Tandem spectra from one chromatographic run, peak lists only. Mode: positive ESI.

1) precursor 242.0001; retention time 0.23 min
mzs = np.array([84.0810, 110.0715, 172.9786, 183.0621, 190.9893, 200.9738, 201.9747, 202.9710, 218.9840, 219.9849, 220.9811, 241.9999])
intensities = np.array([7, 4, 5, 3, 10, 58, 20, 12, 100, 34, 20, 5])

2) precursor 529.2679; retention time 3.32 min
mzs = np.array([86.0966, 166.0866, 180.1026, 202.0848, 224.0795, 239.1031, 240.1068])
intensities = np.array([7, 3, 14, 5, 7, 100, 14])

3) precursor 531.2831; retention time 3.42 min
mzs = np.array([84.0809, 86.0966, 168.1023, 180.0901, 180.1024, 224.0794, 239.1030, 240.1064, 293.1863, 345.1449, 388.1867])
intensities = np.array([4, 3, 11, 3, 20, 8, 100, 14, 3, 7, 6])

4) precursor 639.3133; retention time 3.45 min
mzs = np.array([86.0967, 180.1023, 212.0664, 213.0701, 224.0662, 225.0693, 337.1507, 345.1556, 346.1590, 389.1453, 390.1490, 470.2398, 514.2311, 515.2349])
intensities = np.array([4, 12, 60, 7, 92, 11, 5, 100, 22, 45, 14, 14, 26, 9])

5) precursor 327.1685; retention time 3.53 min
mzs = np.array([146.0582, 147.0660, 149.0965, 184.0739, 202.0845, 203.0875, 204.1009, 291.1959, 327.1684])
intensities = np.array([2, 4, 2, 2, 47, 6, 2, 5, 100])

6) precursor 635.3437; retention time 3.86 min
mzs = np.array([148.0738, 166.0863, 180.1024, 202.0846, 204.0641, 206.0796, 222.1134, 289.1554, 307.1667, 315.1695, 327.1684, 331.1634, 332.1668, 407.4642])
intensities = np.array([16, 5, 22, 48, 12, 17, 5, 5, 12, 9, 8, 100, 18, 5])

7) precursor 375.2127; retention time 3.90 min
mzs = np.array([81.0703, 85.0650, 93.0702, 95.0859, 105.0702, 130.0659, 137.0968, 217.0822, 250.1465, 272.1843, 305.2114, 335.3745, 359.2217, 375.2128])
intensities = np.array([6, 5, 5, 7, 6, 9, 4, 5, 6, 4, 5, 5, 4, 100])

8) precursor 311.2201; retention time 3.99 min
mzs = np.array([55.0185, 67.0548, 81.0703, 95.0858, 107.0859, 109.1017, 121.1018, 125.0968, 149.0966, 156.0120, 248.9019, 275.2012, 276.2036, 311.2197])
intensities = np.array([6, 6, 11, 11, 8, 7, 7, 8, 8, 6, 8, 7, 6, 100])

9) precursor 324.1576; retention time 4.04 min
mzs = np.array([81.0703, 95.0857, 97.1012, 109.1017, 121.1016, 133.1018, 149.0968, 221.8475, 237.0396, 271.1702, 289.1797, 291.9136, 307.0819, 324.1575])
intensities = np.array([11, 11, 8, 18, 9, 10, 11, 7, 21, 10, 15, 8, 14, 100])

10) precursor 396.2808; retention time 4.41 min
mzs = np.array([91.8887, 95.0858, 119.0862, 123.1169, 170.0154, 182.8911, 225.1127, 255.1573, 269.1898, 271.1081, 272.1279, 323.2393, 379.3146, 396.2811])
intensities = np.array([2, 3, 2, 2, 2, 2, 2, 4, 2, 2, 3, 2, 4, 100])

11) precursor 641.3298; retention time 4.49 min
mzs = np.array([180.1024, 212.0664, 213.0695, 224.0662, 225.0698, 315.1686, 337.1505, 338.1539, 349.1497])
intensities = np.array([5, 36, 4, 100, 14, 17, 54, 10, 8])

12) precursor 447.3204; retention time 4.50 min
mzs = np.array([81.0703, 91.8868, 91.8893, 95.0858, 107.0857, 109.1016, 119.0861, 121.1020, 133.1016, 147.1174, 153.1001, 157.1016, 289.2172, 447.3204])
intensities = np.array([7, 7, 7, 13, 6, 8, 6, 7, 8, 8, 12, 7, 15, 100])

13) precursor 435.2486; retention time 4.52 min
mzs = np.array([95.0856, 105.0701, 107.0858, 127.9404, 138.0555, 147.1173, 149.0966, 259.1678, 269.2264, 317.6703, 365.3219, 369.1344, 420.4738, 435.2488])
intensities = np.array([3, 2, 2, 2, 3, 2, 3, 2, 2, 2, 3, 2, 2, 100])

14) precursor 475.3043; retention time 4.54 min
mzs = np.array([67.0546, 81.0702, 95.0859, 121.1015, 133.1016, 135.1176, 161.8402, 165.0917, 225.0995, 289.1535, 326.8348, 347.2208, 435.2506, 475.3039])
intensities = np.array([6, 12, 8, 6, 5, 5, 4, 7, 5, 5, 5, 5, 6, 100])

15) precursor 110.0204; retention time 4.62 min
mzs = np.array([77.9991, 87.0043, 88.0044, 96.0095])
intensities = np.array([36, 100, 14, 4])

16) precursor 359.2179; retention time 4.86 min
mzs = np.array([67.0547, 81.0702, 83.0860, 95.0858, 109.1016, 135.1172, 149.0553, 193.1215, 263.1278, 279.2325, 293.2106, 297.2424, 348.9724, 359.2179])
intensities = np.array([9, 9, 6, 9, 9, 7, 6, 6, 6, 11, 7, 8, 6, 100])

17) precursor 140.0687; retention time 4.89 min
mzs = np.array([55.9459, 56.9428, 72.9375, 74.0968, 90.9479, 96.9721, 97.9691, 111.9687, 112.9672, 113.9641, 116.9724, 117.9461, 131.9748, 140.0688])
intensities = np.array([4, 14, 27, 60, 11, 4, 4, 5, 11, 84, 8, 7, 8, 100])

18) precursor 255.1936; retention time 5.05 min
mzs = np.array([81.0702, 109.1015, 135.0806, 231.2798, 255.1936])
intensities = np.array([12, 7, 6, 7, 100])

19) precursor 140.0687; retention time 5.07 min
mzs = np.array([55.9459, 56.9428, 72.9375, 74.0968, 90.9479, 96.9722, 99.9353, 111.9686, 112.9671, 113.9641, 116.9722, 117.9460, 131.9748, 140.0688])
intensities = np.array([5, 14, 21, 56, 11, 4, 4, 7, 9, 72, 7, 5, 9, 100])

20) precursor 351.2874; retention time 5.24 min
mzs = np.array([80.9482, 81.0703, 90.9769, 91.8876, 95.0857, 95.8656, 101.0600, 109.1015, 132.0073, 158.9646, 230.1410, 291.9951, 332.2675, 351.2873])
intensities = np.array([9, 7, 5, 8, 4, 4, 7, 5, 4, 4, 7, 4, 4, 100])

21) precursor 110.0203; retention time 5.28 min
mzs = np.array([72.9375, 77.9991, 86.0065, 87.0042, 88.0044, 96.0095])
intensities = np.array([5, 33, 3, 100, 12, 4])

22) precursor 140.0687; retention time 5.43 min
mzs = np.array([55.9459, 56.9428, 72.9375, 74.0968, 75.1001, 90.9479, 111.9687, 112.9671, 113.9641, 114.0892, 116.9723, 117.9461, 131.9748, 140.0687])
intensities = np.array([3, 9, 16, 59, 2, 7, 4, 6, 49, 2, 6, 4, 6, 100])

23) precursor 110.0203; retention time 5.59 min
mzs = np.array([72.9374, 77.9991, 87.0043, 88.0044, 90.9479, 96.0095, 97.0099])
intensities = np.array([4, 34, 100, 17, 3, 5, 4])

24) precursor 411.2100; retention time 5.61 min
mzs = np.array([71.0859, 149.0965, 317.2485, 343.2226, 344.2259])
intensities = np.array([3, 14, 9, 100, 20])

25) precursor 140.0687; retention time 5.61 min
mzs = np.array([55.9459, 56.9428, 72.9375, 74.0968, 90.9479, 99.9355, 111.9686, 112.9671, 113.9641, 114.0893, 116.9723, 117.9462, 131.9748, 140.0688])
intensities = np.array([2, 5, 11, 58, 4, 2, 3, 5, 33, 3, 5, 3, 3, 100])

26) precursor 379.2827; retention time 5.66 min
mzs = np.array([60.0450, 81.0701, 91.8886, 99.0447, 102.0555, 114.8845, 121.1018, 124.9606, 132.9893, 133.1015, 134.0408, 287.8753, 339.1925, 379.2827])
intensities = np.array([4, 5, 6, 4, 5, 3, 3, 3, 3, 4, 3, 4, 6, 100])

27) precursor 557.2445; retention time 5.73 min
mzs = np.array([89.0600, 90.9768, 91.8876, 158.9642, 339.8253, 351.9214, 421.2696, 422.2728, 423.2767, 439.1859, 489.2563, 490.2608, 515.8239, 557.2455])
intensities = np.array([11, 82, 5, 4, 4, 4, 100, 35, 4, 4, 26, 11, 4, 10])

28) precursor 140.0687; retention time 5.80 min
mzs = np.array([55.9459, 56.9428, 72.9375, 74.0968, 90.9478, 96.9722, 111.9687, 112.9671, 113.9641, 114.0893, 116.9722, 117.9460, 131.9749, 140.0688])
intensities = np.array([3, 7, 10, 50, 5, 2, 3, 6, 36, 3, 6, 5, 4, 100])

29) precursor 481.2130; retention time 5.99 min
mzs = np.array([165.0915, 166.0948, 345.2383, 346.2417])
intensities = np.array([37, 8, 100, 21])

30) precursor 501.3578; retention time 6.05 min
mzs = np.array([91.8866, 93.0701, 94.9011, 95.0856, 105.9401, 146.8345, 239.9167, 315.3192, 364.2002, 392.3116, 427.0601, 444.2487, 452.1418, 501.3565])
intensities = np.array([5, 4, 6, 8, 4, 5, 4, 6, 5, 5, 5, 5, 5, 100])

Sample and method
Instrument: maXis II
Sample: run type: standard
Study: Foodomics - Workshop Dataset
